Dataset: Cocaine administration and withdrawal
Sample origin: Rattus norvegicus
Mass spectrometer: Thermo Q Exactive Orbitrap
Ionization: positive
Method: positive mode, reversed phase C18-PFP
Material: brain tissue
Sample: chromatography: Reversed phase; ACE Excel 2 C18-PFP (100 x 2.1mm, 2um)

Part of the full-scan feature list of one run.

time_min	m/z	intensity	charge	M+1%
5.36	497.3	5.3e4	-	-
5.36	471.4	4.7e4	-	-
5.36	246.1	4.6e4	-	-
5.36	550.1	3.5e4	-	-
5.36	460.2	2.9e4	-	-
5.36	517.4	2.8e4	-	-
5.36	247.3	2.8e4	-	-
5.37	236.4	1.1e5	-	-
5.37	533.4	1.0e5	-	-
5.37	245.2	7.8e4	-	-
5.37	464.2	5.4e4	-	-
5.37	255.2	5.2e4	-	-
5.37	537.2	4.8e4	-	-
5.37	439.5	4.5e4	-	-
5.37	253.2	3.4e4	-	-
5.37	661.4	3.1e4	-	-
5.37	518.3	3.4e4	-	-
5.37	549.3	2.8e4	-	-
5.38	319.2	2.8e4	-	-
5.39	421.5	3.3e4	-	-
5.39	274.6	2.9e4	-	-
5.40	104.4	6.0e4	-	-
5.40	516.2	4.9e4	-	-
5.40	300.2	4.6e4	-	-
5.40	368.2	4.5e4	-	-
5.40	302.2	3.9e4	-	-
5.40	494.3	1.1e5	1	40
5.40	318.2	7.4e4	-	-
5.40	316.1	7.0e4	-	-
5.40	323.3	4.3e4	-	-
5.40	664.5	4.3e4	-	-
5.40	103.3	3.9e4	-	-
5.40	379.4	3.5e4	-	-
5.40	160.4	3.5e4	-	-
5.40	299.3	3.3e4	-	-
5.40	385.3	3.3e4	-	-
5.40	474.3	3.1e4	-	-
5.40	317.4	3.1e4	-	-
5.40	279.2	2.8e4	-	-
5.40	193.1	2.8e4	-	-
